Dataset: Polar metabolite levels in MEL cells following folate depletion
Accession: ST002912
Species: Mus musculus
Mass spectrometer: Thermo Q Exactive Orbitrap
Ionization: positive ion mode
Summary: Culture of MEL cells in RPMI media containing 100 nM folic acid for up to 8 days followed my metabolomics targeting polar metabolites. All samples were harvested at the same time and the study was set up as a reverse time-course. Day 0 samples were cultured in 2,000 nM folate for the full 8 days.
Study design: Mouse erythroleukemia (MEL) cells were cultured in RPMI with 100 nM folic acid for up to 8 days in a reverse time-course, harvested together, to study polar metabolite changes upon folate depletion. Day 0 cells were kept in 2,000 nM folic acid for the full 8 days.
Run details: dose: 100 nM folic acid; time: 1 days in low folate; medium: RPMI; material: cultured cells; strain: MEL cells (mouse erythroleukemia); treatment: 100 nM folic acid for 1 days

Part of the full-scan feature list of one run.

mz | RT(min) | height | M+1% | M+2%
195.123 | 2.32 | 1.1e7 | - | -
240.180 | 2.34 | 2.3e6 | 9 | -
212.149 | 2.37 | 1.0e6 | - | -
196.126 | 2.37 | 9.7e5 | - | -
114.091 | 2.42 | 1.8e6 | 7 | -
332.331 | 2.44 | 3.3e6 | 24 | -
226.084 | 2.54 | 8.4e5 | - | -
151.096 | 2.61 | 5.8e6 | - | -
151.096 | 2.68 | 7.3e6 | 7 | -
251.123 | 2.71 | 2.8e6 | 9 | -
168.123 | 2.71 | 2.8e6 | 6 | -
196.154 | 2.71 | 1.6e6 | 10 | -
170.045 | 2.71 | 1.4e6 | 7 | -
188.055 | 2.76 | 9.9e5 | - | -
298.096 | 2.78 | 3.0e6 | 12 | 4
130.086 | 2.80 | 3.9e6 | 6 | -
74.096 | 2.80 | 2.7e6 | - | -
202.180 | 2.95 | 1.6e6 | 13 | -
187.053 | 3.02 | 3.9e6 | - | -
123.055 | 3.05 | 3.1e7 | 7 | -
74.096 | 3.15 | 2.3e6 | - | -
268.175 | 3.15 | 1.0e6 | 12 | 4
170.092 | 3.17 | 3.7e6 | 7 | 2
355.063 | 3.17 | 2.7e6 | 20 | 3
170.081 | 3.54 | 9.2e6 | - | -
232.154 | 3.61 | 2.8e6 | - | -
152.071 | 3.66 | 1.1e6 | 9 | -
170.081 | 3.68 | 2.4e7 | 9 | 1
113.071 | 3.68 | 1.1e6 | 6 | -
118.123 | 3.68 | 8.6e5 | - | -
338.341 | 3.81 | 1.7e6 | - | -
168.066 | 3.81 | 1.3e6 | 9 | -
150.112 | 3.88 | 1.5e6 | 7 | -
383.399 | 4.10 | 9.3e5 | 26 | -
134.027 | 4.39 | 9.0e5 | 6 | -
136.062 | 4.42 | 1.2e6 | 6 | -
220.118 | 4.54 | 1.1e7 | 9 | -
245.095 | 4.54 | 1.6e6 | - | -
281.099 | 4.61 | 1.3e6 | - | -
334.113 | 4.66 | 8.8e5 | - | -
117.085 | 4.68 | 2.3e7 | 4 | -
233.162 | 4.68 | 1.7e6 | 8 | -
241.154 | 4.71 | 1.8e6 | 14 | -
215.139 | 4.71 | 1.4e6 | - | -
166.086 | 4.88 | 1.9e7 | 9 | -
120.081 | 4.90 | 5.6e6 | 8 | -
175.110 | 4.90 | 3.2e6 | - | -
172.106 | 4.90 | 3.2e6 | - | -
115.123 | 4.90 | 1.3e6 | - | -
176.113 | 4.93 | 4.1e7 | - | -
129.105 | 4.93 | 8.6e6 | - | -
143.082 | 4.93 | 8.8e5 | - | -
112.051 | 5.29 | 2.2e6 | 5 | -
132.102 | 5.31 | 4.7e6 | - | -
142.063 | 5.31 | 1.5e6 | - | -
228.098 | 5.31 | 9.0e5 | 11 | -
139.119 | 5.39 | 9.1e6 | - | -
74.096 | 5.39 | 1.9e6 | - | -
86.096 | 5.41 | 3.0e6 | - | -
132.102 | 5.44 | 1.8e7 | - | -
132.102 | 5.51 | 2.8e7 | 6 | -
139.119 | 5.51 | 2.0e7 | - | -
86.096 | 5.51 | 5.0e6 | - | -
162.076 | 5.51 | 2.3e6 | - | -
92.110 | 5.53 | 1.1e6 | - | -
138.116 | 5.56 | 8.7e5 | - | -
182.165 | 5.60 | 7.8e5 | - | -
259.103 | 5.61 | 9.3e5 | - | -
171.113 | 5.63 | 1.9e6 | - | -
162.076 | 5.72 | 2.5e7 | - | -
115.123 | 5.72 | 1.5e6 | - | -
74.096 | 5.75 | 1.9e6 | - | -
127.061 | 5.77 | 5.6e6 | - | -
216.098 | 5.77 | 5.5e6 | 8 | 1
204.123 | 5.80 | 3.3e6 | 10 | -
130.159 | 5.80 | 2.2e6 | - | -
112.051 | 5.80 | 2.0e6 | - | -
162.076 | 5.84 | 4.7e7 | - | -
132.102 | 5.89 | 1.8e7 | - | -
112.051 | 5.91 | 3.8e6 | 5 | -
115.123 | 5.91 | 1.5e6 | - | -
127.061 | 5.94 | 1.4e7 | 4 | -
162.076 | 5.96 | 5.7e7 | - | -
130.050 | 5.96 | 2.9e6 | - | -
145.050 | 5.96 | 1.5e6 | 7 | -
139.119 | 5.99 | 1.4e7 | - | -
163.079 | 6.01 | 3.6e6 | 13 | -
132.102 | 6.03 | 2.8e7 | 6 | -
86.096 | 6.03 | 6.1e6 | 5 | -
116.071 | 6.03 | 1.6e6 | - | -
92.110 | 6.03 | 1.2e6 | - | -
112.051 | 6.06 | 2.2e6 | - | -
138.049 | 6.18 | 7.8e5 | - | -
115.123 | 6.23 | 1.5e6 | - | -
156.072 | 6.25 | 7.3e6 | - | -
205.097 | 6.37 | 2.7e6 | 12 | -
216.134 | 6.37 | 1.3e6 | - | -
188.071 | 6.37 | 1.3e6 | 13 | -
192.050 | 6.37 | 1.2e6 | 6 | -
150.058 | 6.39 | 1.1e7 | 6 | 5
138.049 | 6.44 | 2.5e6 | - | -
156.072 | 6.47 | 1.3e7 | - | -
282.119 | 6.49 | 8.4e5 | - | -
186.076 | 6.59 | 9.4e5 | 10 | -
267.155 | 6.61 | 3.5e6 | 10 | -
204.087 | 6.61 | 3.4e6 | 8 | -
222.097 | 6.61 | 2.7e6 | - | -
244.079 | 6.61 | 9.7e5 | - | -
224.113 | 6.71 | 8.2e5 | - | -
115.123 | 6.75 | 2.0e6 | 6 | -
152.057 | 6.88 | 3.0e6 | 5 | -
184.181 | 7.02 | 1.6e6 | - | -
74.096 | 7.06 | 2.7e6 | - | -
158.165 | 7.10 | 8.6e5 | 10 | -
219.097 | 7.14 | 3.1e6 | 8 | -
146.165 | 7.14 | 2.2e6 | 8 | -
165.051 | 7.14 | 1.7e6 | 4 | 12
166.072 | 7.14 | 8.5e5 | - | -
181.028 | 7.14 | 8.2e5 | 7 | -
140.002 | 7.14 | 8.2e5 | - | -
188.176 | 7.14 | 7.8e5 | - | -
205.118 | 7.22 | 5.1e6 | 8 | -
189.087 | 7.22 | 3.5e6 | 8 | -
130.050 | 7.22 | 2.3e6 | - | -
194.048 | 7.25 | 3.0e6 | 8 | 4
187.108 | 7.25 | 2.8e6 | 7 | -
205.082 | 7.25 | 2.3e6 | - | -
352.123 | 7.25 | 1.8e6 | 10 | -
139.050 | 7.25 | 1.8e6 | - | -
165.066 | 7.25 | 1.5e6 | - | -
190.107 | 7.25 | 1.4e6 | - | -
118.086 | 7.29 | 9.3e6 | 6 | -
124.100 | 7.29 | 7.9e6 | - | -
166.072 | 7.29 | 2.4e6 | 7 | -
139.123 | 7.29 | 2.2e6 | - | -
159.149 | 7.29 | 1.3e6 | 10 | -
157.134 | 7.29 | 1.2e6 | - | -
113.107 | 7.33 | 2.8e6 | 9 | -
116.066 | 7.33 | 2.1e6 | - | -
240.109 | 7.33 | 1.8e6 | - | -
210.196 | 7.33 | 8.4e5 | - | -
241.117 | 7.37 | 1.1e6 | - | -
116.074 | 7.41 | 3.3e6 | - | -
116.104 | 7.41 | 1.5e6 | - | -
116.037 | 7.41 | 1.4e6 | - | -
242.125 | 7.41 | 1.0e6 | - | -
116.071 | 7.44 | 7.2e8 | 0 | -
117.074 | 7.44 | 4.3e7 | 8 | -
231.134 | 7.44 | 2.9e6 | 12 | -
75.076 | 7.44 | 1.1e6 | - | -
138.053 | 7.44 | 1.0e6 | - | -
327.158 | 7.44 | 8.2e5 | - | -
122.084 | 7.48 | 4.5e7 | - | -
70.065 | 7.48 | 1.3e7 | 6 | -
116.075 | 7.48 | 5.1e6 | 16 | 66
116.067 | 7.48 | 5.0e6 | - | -
117.068 | 7.48 | 2.9e6 | - | -
121.081 | 7.48 | 1.5e6 | - | -
241.154 | 7.52 | 2.3e6 | 15 | -
116.038 | 7.52 | 1.6e6 | - | -
88.076 | 7.56 | 8.4e5 | - | -
152.047 | 7.60 | 1.2e6 | - | -
182.081 | 7.67 | 2.4e7 | 9 | 1
165.055 | 7.67 | 3.6e6 | 12 | -
136.076 | 7.67 | 2.3e6 | 12 | -
188.101 | 7.67 | 1.0e6 | - | -
192.108 | 7.71 | 1.6e7 | - | -
122.081 | 7.71 | 1.0e7 | 4 | -
174.085 | 7.71 | 1.9e6 | - | -
145.100 | 7.71 | 1.4e6 | - | -
191.105 | 7.71 | 1.0e6 | - | -
104.071 | 7.71 | 8.0e5 | - | -
206.102 | 7.75 | 5.5e6 | 9 | -
144.982 | 7.75 | 8.2e5 | - | -
162.112 | 7.90 | 1.1e7 | 8 | 1
810.132 | 7.94 | 1.8e6 | 29 | 9
173.092 | 8.21 | 4.4e6 | 8 | -
244.129 | 8.21 | 8.4e5 | 11 | -
166.053 | 8.25 | 1.5e6 | 6 | 4
306.129 | 8.33 | 2.7e7 | 12 | 2
344.091 | 8.40 | 4.4e6 | 13 | 4
204.087 | 8.40 | 1.6e6 | 9 | -
247.057 | 8.44 | 1.8e7 | 7 | 2
269.039 | 8.44 | 1.8e6 | 7 | 2
292.115 | 8.46 | 1.2e6 | 11 | -
390.114 | 8.54 | 5.1e6 | 14 | 3
247.140 | 8.56 | 7.6e6 | 10 | -
237.108 | 8.56 | 6.6e6 | 8 | 1
201.016 | 8.56 | 1.9e6 | 5 | -
383.399 | 8.58 | 1.0e6 | 29 | -
212.095 | 8.60 | 2.0e7 | 7 | 5
238.092 | 8.60 | 3.6e6 | 10 | -
255.118 | 8.60 | 3.0e6 | 9 | -
74.096 | 8.60 | 2.6e6 | 6 | -
253.103 | 8.60 | 1.8e6 | 8 | -
254.069 | 8.60 | 1.4e6 | 8 | 3
232.042 | 8.60 | 1.2e6 | 7 | -
210.061 | 8.63 | 9.7e6 | 6 | -
209.077 | 8.63 | 1.6e6 | 6 | -
174.040 | 8.67 | 1.0e7 | 7 | -
